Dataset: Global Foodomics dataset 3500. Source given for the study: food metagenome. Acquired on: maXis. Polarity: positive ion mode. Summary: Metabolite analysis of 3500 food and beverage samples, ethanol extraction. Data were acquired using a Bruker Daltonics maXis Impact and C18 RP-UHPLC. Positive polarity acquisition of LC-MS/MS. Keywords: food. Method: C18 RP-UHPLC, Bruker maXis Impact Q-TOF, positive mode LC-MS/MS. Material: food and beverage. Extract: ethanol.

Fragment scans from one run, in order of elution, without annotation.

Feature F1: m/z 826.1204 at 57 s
• 146.0593 → 2
• 188.0705 → 29
• 189.0718 → 1
• 205.0969 → 14
• 206.1003 → 2
• 622.0296 → 100
• 623.0320 → 17
• 624.0350 → 2

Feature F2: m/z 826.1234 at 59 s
• 188.0726 → 29
• 189.0727 → 4
• 205.0990 → 19
• 622.0311 → 100
• 623.0308 → 17
• 624.0464 → 4

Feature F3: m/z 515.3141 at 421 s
• 86.0957 → 3
• 104.1076 → 30
• 146.9817 → 15
• 313.2751 → 28
• 459.2475 → 100
• 460.2526 → 17

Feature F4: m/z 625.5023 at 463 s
• 289.9446 → 1
• 321.2416 → 5
• 322.2442 → 2
• 323.2564 → 40
• 324.2593 → 7
• 325.2372 → 6
• 326.2380 → 1
• 331.9525 → 2
• 351.9623 → 1
• 393.9704 → 3
• 413.9774 → 2
• 415.9739 → 2
• 455.9883 → 3
• 475.9945 → 4
• 477.9919 → 5
• 540.0056 → 14
• 541.0061 → 2
• 558.0161 → 5
• 622.0289 → 100
• 623.0312 → 28

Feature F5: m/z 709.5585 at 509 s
• 184.0722 → 7
• 349.2718 → 4
• 350.2157 → 3
• 350.2716 → 3
• 351.2562 → 3
• 353.2667 → 100
• 354.2700 → 24
• 355.2010 → 2
• 355.2741 → 4
• 358.1707 → 3
• 361.2781 → 6
• 376.2661 → 4
• 379.2833 → 85
• 380.2858 → 18
• 381.2907 → 2
• 528.4774 → 3
• 652.4730 → 4

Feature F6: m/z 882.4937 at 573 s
• 104.1076 → 3
• 246.9061 → 2
• 283.0217 → 3
• 283.9996 → 2
• 303.9863 → 9
• 305.9810 → 100
• 306.9830 → 18
• 307.9826 → 5
• 577.5142 → 4
• 578.5287 → 2
• 626.2564 → 2
• 880.4860 → 5
• 882.4918 → 51

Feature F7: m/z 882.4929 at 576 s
• 184.0709 → 3
• 283.0223 → 2
• 284.0026 → 4
• 285.0010 → 2
• 303.9889 → 4
• 305.9805 → 100
• 306.9830 → 15
• 307.9858 → 3
• 577.5256 → 4
• 578.5146 → 2
• 628.2580 → 2
• 880.4857 → 4
• 882.4922 → 51

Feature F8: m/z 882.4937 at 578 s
• 268.0030 → 2
• 283.9993 → 4
• 303.9858 → 6
• 305.9816 → 100
• 306.9832 → 16
• 307.9834 → 9
• 323.9982 → 2
• 577.5203 → 3
• 880.4979 → 5
• 882.4932 → 47

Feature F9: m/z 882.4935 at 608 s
• 104.1050 → 2
• 184.0742 → 1
• 268.0039 → 1
• 283.0208 → 2
• 284.0013 → 3
• 284.9978 → 2
• 289.9869 → 2
• 303.9839 → 7
• 305.9813 → 100
• 306.9825 → 19
• 307.9831 → 5
• 339.2839 → 2
• 577.5259 → 2
• 625.5176 → 8
• 626.5237 → 2
• 879.4639 → 7
• 880.4667 → 3
• 882.4921 → 35

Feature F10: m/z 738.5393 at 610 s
• 93.0694 → 3
• 95.0857 → 2
• 109.1026 → 2
• 119.0862 → 2
• 121.0995 → 3
• 123.1184 → 2
• 135.1161 → 5
• 149.1314 → 2
• 184.0730 → 21
• 185.0759 → 2
• 265.2520 → 4
• 267.2690 → 3
• 304.2693 → 3
• 306.2817 → 2
• 335.2592 → 3
• 361.2740 → 19
• 362.2772 → 4
• 378.2782 → 4
• 389.3017 → 5
• 599.5109 → 2
• 601.5194 → 100
• 602.5203 → 21

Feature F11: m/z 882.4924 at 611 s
• 184.0758 → 2
• 268.0027 → 2
• 284.0052 → 3
• 303.9853 → 8
• 305.9811 → 100
• 306.9839 → 21
• 307.9841 → 7
• 577.5237 → 3
• 578.5234 → 2
• 625.5229 → 6
• 626.5266 → 3
• 878.4575 → 2
• 879.4549 → 4
• 880.4771 → 3
• 882.4907 → 47

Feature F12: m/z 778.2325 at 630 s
• 95.0856 → 3
• 121.1007 → 3
• 146.9820 → 17
• 184.0731 → 100
• 185.0748 → 5
• 292.2996 → 3
• 356.2958 → 3
• 387.2885 → 30
• 388.2938 → 11
• 390.2793 → 6
• 413.3077 → 3
• 573.4852 → 3
• 577.5190 → 7
• 595.4739 → 4
• 596.4730 → 3
• 599.5043 → 12
• 635.5416 → 3
• 719.4660 → 5
• 720.4670 → 2
• 723.4960 → 11
• 775.5474 → 3
• 776.5652 → 2

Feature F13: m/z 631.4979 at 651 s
• 236.2377 → 5
• 238.2533 → 3
• 250.2529 → 27
• 251.2575 → 5
• 264.2680 → 21
• 293.2119 → 12
• 313.2762 → 4
• 317.2119 → 5
• 319.2284 → 4
• 349.2350 → 9
• 350.2397 → 3
• 585.5338 → 10
• 616.6007 → 4
• 629.4751 → 16
• 631.4928 → 100

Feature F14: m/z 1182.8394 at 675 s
• 307.2650 → 12
• 309.2803 → 52
• 310.2830 → 15
• 1180.3555 → 6
• 1182.8323 → 100

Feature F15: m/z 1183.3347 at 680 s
• 307.2628 → 9
• 309.2798 → 30
• 310.2867 → 9
• 1180.8402 → 3
• 1181.3817 → 3
• 1183.3339 → 100

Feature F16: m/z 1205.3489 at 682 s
• 265.2520 → 4
• 307.2592 → 5
• 309.2804 → 25
• 310.2843 → 7
• 1205.3485 → 100

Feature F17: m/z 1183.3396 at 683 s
• 265.2587 → 3
• 307.2631 → 4
• 309.2799 → 33
• 310.2842 → 6
• 1180.3459 → 3
• 1180.8403 → 3
• 1181.3419 → 2
• 1183.3348 → 100

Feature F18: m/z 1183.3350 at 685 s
• 307.2639 → 9
• 309.2802 → 23
• 310.2835 → 6
• 1180.3522 → 3
• 1180.8643 → 5
• 1181.3475 → 3
• 1183.3348 → 100

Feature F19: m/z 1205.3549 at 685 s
• 265.2547 → 2
• 307.2602 → 4
• 309.2803 → 20
• 310.2855 → 3
• 311.2928 → 3
• 1202.3909 → 3
• 1202.8329 → 3
• 1205.3447 → 100

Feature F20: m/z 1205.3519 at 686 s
• 307.2599 → 3
• 309.2792 → 22
• 310.2853 → 4
• 1202.3557 → 3
• 1203.3622 → 2
• 1205.3477 → 100

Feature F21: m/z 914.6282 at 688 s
• 309.2801 → 10
• 310.2827 → 4
• 914.6262 → 100

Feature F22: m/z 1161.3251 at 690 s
• 307.2660 → 6
• 309.2813 → 27
• 310.2848 → 5
• 1157.3079 → 4
• 1157.8196 → 10
• 1158.3076 → 5
• 1158.8126 → 3
• 1159.3245 → 3
• 1161.3210 → 100

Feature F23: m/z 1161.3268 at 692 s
• 283.2653 → 3
• 307.2652 → 7
• 308.2655 → 4
• 309.2787 → 14
• 310.2814 → 5
• 1157.3296 → 5
• 1157.8154 → 7
• 1158.3286 → 6
• 1158.8201 → 6
• 1159.3282 → 4
• 1161.3217 → 100

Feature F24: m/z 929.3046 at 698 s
• 184.0718 → 10
• 309.2806 → 22
• 929.3033 → 100

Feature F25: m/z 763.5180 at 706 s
• 101.0715 → 74
• 102.0740 → 4
• 124.9983 → 2
• 184.0735 → 100
• 185.0759 → 5
• 186.0791 → 2
• 341.3047 → 4
• 627.5341 → 11
• 760.5848 → 10
• 761.5876 → 5

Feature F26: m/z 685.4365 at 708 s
• 685.4366 → 100

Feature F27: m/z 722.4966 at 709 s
• 164.0093 → 2
• 215.9978 → 2
• 279.2666 → 2
• 337.2742 → 4
• 363.2912 → 3
• 439.1986 → 2
• 495.2685 → 11
• 496.2662 → 4
• 497.2722 → 1
• 551.3292 → 11
• 552.3275 → 3
• 607.3917 → 9
• 608.3993 → 4
• 663.4594 → 9
• 664.4513 → 3
• 679.4579 → 2
• 685.4358 → 100
• 686.4407 → 27
• 687.4425 → 2

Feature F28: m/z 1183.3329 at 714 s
• 307.2621 → 3
• 309.2812 → 15
• 310.2850 → 3
• 1183.3339 → 100

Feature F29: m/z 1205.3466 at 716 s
• 307.2643 → 5
• 309.2774 → 14
• 310.2842 → 4
• 1202.8688 → 3
• 1203.3751 → 2
• 1205.3462 → 100

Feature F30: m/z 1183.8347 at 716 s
• 307.2614 → 5
• 309.2805 → 14
• 310.2794 → 2
• 1180.8519 → 3
• 1181.3573 → 3
• 1181.8561 → 2
• 1183.8365 → 100
